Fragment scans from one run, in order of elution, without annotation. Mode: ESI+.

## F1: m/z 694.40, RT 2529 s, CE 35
482.26 (100), 454.22 (81), 481.25 (60), 453.23 (54), 465.33 (11), 470.35 (7), 626.45 (7), 471.29 (6), 650.50 (4), 532.45 (4)

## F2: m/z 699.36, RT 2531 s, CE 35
537.34 (100), 538.38 (7), 365.16 (6), 421.28 (3), 347.18 (2), 652.31 (1)

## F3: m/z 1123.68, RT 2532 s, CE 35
1065.64 (100), 1105.64 (23), 994.59 (7), 1037.60 (4), 1095.64 (3), 1066.74 (3), 863.53 (2), 898.54 (2), 1061.66 (2), 948.64 (1)

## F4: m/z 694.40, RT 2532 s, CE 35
482.24 (100), 454.38 (85), 453.22 (51), 481.27 (46), 465.31 (14), 471.36 (11), 626.50 (7), 469.36 (5), 532.41 (4), 470.58 (3)

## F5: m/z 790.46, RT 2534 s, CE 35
465.28 (100), 565.24 (52), 481.19 (47), 549.28 (36), 477.24 (30), 772.34 (24), 447.31 (23), 285.13 (20), 567.26 (19), 459.38 (18)

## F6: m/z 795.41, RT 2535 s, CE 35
667.36 (100), 777.45 (45), 709.36 (39), 541.31 (29), 625.40 (16), 693.38 (15), 469.27 (12), 551.32 (7), 776.59 (7), 749.42 (6)

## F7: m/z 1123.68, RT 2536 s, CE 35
1065.62 (100), 1105.68 (24), 994.63 (7), 1095.66 (4), 1037.65 (4), 1066.60 (3), 863.44 (3), 1061.70 (2), 898.56 (2), 948.62 (1)

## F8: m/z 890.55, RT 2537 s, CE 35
829.47 (100), 830.57 (30), 871.56 (28), 872.57 (10), 551.45 (6), 816.98 (5), 611.41 (5), 610.72 (5), 520.47 (4), 801.98 (4)

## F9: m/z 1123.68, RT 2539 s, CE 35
1065.67 (100), 1105.63 (24), 994.58 (7), 1037.60 (4), 1066.61 (3), 1095.61 (3), 863.44 (3), 1061.72 (2), 898.65 (2), 948.60 (2)

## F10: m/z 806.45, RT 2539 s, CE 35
575.43 (100), 481.33 (93), 565.30 (91), 644.39 (75), 788.47 (64), 455.30 (62), 301.17 (50), 465.23 (49), 591.26 (48), 593.23 (48)

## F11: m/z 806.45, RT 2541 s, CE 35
575.41 (100), 455.29 (79), 481.33 (77), 644.27 (72), 301.17 (72), 565.29 (62), 787.47 (48), 383.32 (45), 788.37 (43), 593.51 (41)

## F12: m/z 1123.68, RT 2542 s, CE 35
1065.63 (100), 1105.65 (26), 994.58 (8), 1037.58 (4), 1095.64 (3), 863.46 (3), 1066.68 (3), 898.60 (2), 1061.64 (2), 948.65 (1)

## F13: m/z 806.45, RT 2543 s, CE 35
575.42 (100), 455.26 (98), 481.30 (71), 301.28 (70), 644.39 (56), 788.51 (50), 465.36 (50), 787.42 (48), 565.28 (47), 383.40 (44)

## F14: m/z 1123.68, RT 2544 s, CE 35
1065.64 (100), 1105.67 (24), 994.59 (8), 1037.64 (4), 1066.62 (3), 1095.65 (3), 863.46 (3), 898.53 (2), 1061.79 (2), 948.59 (2)

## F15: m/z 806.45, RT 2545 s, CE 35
481.16 (100), 575.25 (94), 301.31 (90), 455.46 (88), 787.38 (55), 788.46 (53), 644.42 (43), 465.36 (43), 469.39 (39), 591.36 (39)

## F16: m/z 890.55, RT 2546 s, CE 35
829.49 (100), 830.67 (74), 872.45 (51), 871.53 (26), 816.97 (26), 807.90 (22), 551.39 (16), 867.97 (15), 727.39 (14), 564.85 (13)

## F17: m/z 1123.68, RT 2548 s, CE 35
1065.65 (100), 1105.68 (25), 994.63 (7), 1037.66 (4), 1066.68 (3), 1095.64 (3), 863.51 (2), 1061.72 (2), 898.56 (2), 948.63 (2)

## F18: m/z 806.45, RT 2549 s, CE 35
481.27 (100), 581.46 (74), 787.36 (62), 575.38 (60), 553.79 (57), 301.19 (52), 788.61 (42), 565.47 (41), 469.35 (41), 511.33 (37)

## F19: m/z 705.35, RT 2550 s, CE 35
465.23 (100), 481.26 (88), 637.39 (6), 543.27 (3)

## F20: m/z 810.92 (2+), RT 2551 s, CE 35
736.60 (100), 680.07 (52), 1164.53 (16), 722.63 (15), 683.26 (12), 787.91 (12), 665.82 (10), 1165.58 (9), 788.52 (9), 1065.48 (8)

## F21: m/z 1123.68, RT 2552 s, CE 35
1065.65 (100), 1105.68 (24), 994.61 (7), 1037.63 (4), 1095.61 (4), 1066.64 (4), 863.45 (2), 898.63 (2), 948.66 (1), 1061.75 (1)

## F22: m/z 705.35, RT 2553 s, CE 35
481.26 (100), 465.27 (78), 637.41 (7), 543.31 (3)

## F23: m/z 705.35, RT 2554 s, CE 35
481.23 (100), 465.37 (71), 637.37 (9), 543.34 (3)

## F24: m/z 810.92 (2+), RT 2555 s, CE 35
736.57 (100), 680.05 (54), 1164.49 (18), 683.22 (15), 722.74 (14), 665.77 (11), 787.94 (11), 1165.54 (10), 793.26 (9), 788.67 (9)

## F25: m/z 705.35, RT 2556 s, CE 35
481.23 (100), 465.27 (67), 637.45 (11), 543.33 (3)

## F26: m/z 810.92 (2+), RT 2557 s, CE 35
736.59 (100), 680.07 (57), 1164.55 (18), 665.79 (12), 1165.60 (11), 793.33 (10), 788.53 (10), 683.47 (10), 723.13 (9), 722.42 (9)

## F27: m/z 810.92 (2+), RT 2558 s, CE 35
736.60 (100), 679.85 (32), 680.48 (23), 788.15 (18), 1164.54 (18), 722.66 (15), 793.18 (10), 665.83 (10), 683.27 (9), 1221.59 (9)

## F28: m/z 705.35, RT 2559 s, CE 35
481.20 (100), 465.28 (61), 637.33 (14), 543.40 (3), 687.18 (2)

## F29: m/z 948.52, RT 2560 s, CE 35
491.31 (100), 555.46 (96), 571.52 (62), 929.37 (55), 537.36 (52), 931.52 (51), 635.41 (51), 592.46 (39), 570.61 (39), 605.22 (37)

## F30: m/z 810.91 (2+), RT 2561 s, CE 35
736.56 (100), 680.05 (50), 788.19 (21), 1164.51 (16), 722.62 (12), 737.44 (10), 1165.56 (10), 793.25 (9), 1221.56 (9), 665.78 (8)

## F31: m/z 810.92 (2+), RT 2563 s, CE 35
736.38 (100), 680.06 (85), 737.00 (80), 1164.55 (29), 666.06 (24), 722.63 (23), 788.64 (17), 787.87 (15), 1165.59 (14), 793.21 (14)

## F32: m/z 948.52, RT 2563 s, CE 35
491.35 (100), 555.36 (94), 912.59 (63), 571.13 (56), 717.35 (36), 635.39 (36), 537.40 (34), 929.71 (33), 297.12 (26), 722.61 (26)

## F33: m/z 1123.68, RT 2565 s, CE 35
1065.61 (100), 1105.67 (25), 994.61 (8), 1037.67 (4), 1095.68 (4), 1066.68 (3), 863.45 (2), 898.60 (2), 1061.65 (2), 948.58 (1)

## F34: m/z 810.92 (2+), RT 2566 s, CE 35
736.67 (100), 679.87 (29), 680.51 (22), 666.09 (17), 788.15 (17), 1164.51 (15), 722.64 (13), 1165.56 (11), 1065.58 (7), 793.59 (6)

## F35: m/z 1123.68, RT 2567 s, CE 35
1065.60 (100), 1105.67 (25), 994.62 (8), 1037.62 (4), 1095.69 (3), 1066.64 (3), 863.47 (3), 898.52 (2), 1061.75 (2), 948.71 (1)

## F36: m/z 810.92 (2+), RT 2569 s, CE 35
736.40 (100), 680.05 (89), 737.01 (81), 1164.52 (30), 722.63 (25), 787.92 (19), 788.55 (18), 665.89 (17), 1165.56 (16), 1065.50 (14)

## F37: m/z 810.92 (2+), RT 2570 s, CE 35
736.61 (100), 680.05 (55), 1164.56 (18), 666.11 (14), 722.66 (13), 788.60 (11), 787.91 (11), 1165.60 (11), 793.55 (9), 1065.53 (8)

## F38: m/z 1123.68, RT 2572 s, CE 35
1065.64 (100), 1105.65 (24), 994.62 (8), 1037.61 (4), 1095.63 (3), 1066.66 (3), 863.47 (2), 898.51 (2), 1061.71 (2), 948.65 (1)

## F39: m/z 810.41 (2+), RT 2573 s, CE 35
736.59 (100), 679.83 (32), 680.51 (22), 1164.55 (17), 788.09 (16), 737.49 (10), 1165.57 (9), 722.46 (9), 665.88 (8), 1221.56 (8)

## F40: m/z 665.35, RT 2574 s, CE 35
453.26 (100), 503.32 (1)

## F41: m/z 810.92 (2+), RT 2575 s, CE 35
736.62 (100), 679.86 (35), 680.50 (24), 788.14 (19), 1164.52 (17), 722.57 (16), 666.13 (16), 1165.60 (11), 1065.43 (10), 737.45 (8)

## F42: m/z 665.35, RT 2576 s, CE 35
453.25 (100)

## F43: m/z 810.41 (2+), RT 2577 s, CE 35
736.40 (100), 680.08 (86), 737.04 (79), 788.11 (33), 1164.52 (29), 666.13 (28), 722.61 (26), 793.25 (16), 1165.61 (14), 1221.57 (14)

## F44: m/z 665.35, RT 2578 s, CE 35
453.22 (100), 503.34 (1)

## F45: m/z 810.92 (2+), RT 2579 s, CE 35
736.58 (100), 680.06 (54), 788.16 (19), 1164.55 (18), 666.08 (14), 723.06 (11), 1165.59 (10), 793.18 (9), 1065.54 (9), 722.37 (7)

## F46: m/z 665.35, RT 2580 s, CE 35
453.25 (100), 503.30 (1)

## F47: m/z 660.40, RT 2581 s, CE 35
607.37 (100), 463.36 (95), 445.34 (25), 642.29 (9), 427.39 (2), 589.28 (2), 625.03 (2), 571.30 (2), 600.90 (1)

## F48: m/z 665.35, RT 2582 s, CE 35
453.25 (100), 503.30 (1)

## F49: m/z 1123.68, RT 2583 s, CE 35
1065.64 (100), 1105.69 (25), 994.62 (8), 1037.64 (4), 1066.69 (3), 1095.66 (3), 863.43 (3), 898.58 (2), 1061.67 (2), 948.56 (1)

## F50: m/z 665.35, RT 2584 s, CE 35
453.24 (100)

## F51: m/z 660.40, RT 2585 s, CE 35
607.30 (100), 463.29 (90), 445.40 (23), 589.23 (2), 625.28 (2), 353.28 (2), 427.39 (1), 642.28 (1), 571.43 (1)

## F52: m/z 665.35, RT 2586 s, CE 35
453.25 (100)

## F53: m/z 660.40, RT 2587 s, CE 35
607.27 (100), 463.37 (97), 445.38 (23), 625.23 (4), 589.35 (2), 642.42 (2), 427.38 (1), 571.43 (1), 353.41 (1)

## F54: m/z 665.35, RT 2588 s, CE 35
453.24 (100), 503.40 (1)

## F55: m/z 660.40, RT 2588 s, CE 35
607.28 (100), 463.31 (97), 445.29 (20), 625.06 (4), 589.38 (3), 642.42 (2), 427.40 (2)

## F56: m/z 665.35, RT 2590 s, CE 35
453.27 (100), 503.30 (1)

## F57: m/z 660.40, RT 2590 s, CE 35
607.29 (100), 463.39 (99), 445.29 (22), 589.24 (2), 625.10 (2), 642.49 (2), 427.16 (2), 571.44 (1)

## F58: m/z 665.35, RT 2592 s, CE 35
453.24 (100), 503.33 (1)

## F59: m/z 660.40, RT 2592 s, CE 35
607.35 (100), 463.29 (93), 445.34 (21), 589.39 (3), 642.41 (2), 625.33 (2), 427.54 (1), 624.47 (1), 571.29 (1)

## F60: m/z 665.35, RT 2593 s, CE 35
453.23 (100), 503.42 (1)

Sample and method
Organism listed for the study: Eucommia ulmoides
Instrument: LTQ-FT (Thermo Fisher Scientific)
Sample: tissue: leaf; isolate: KDRI2022_SE33_EU0001; organism: Eucommia ulmoides
Data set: Eucommia ulmoides leaf metabolite analysis
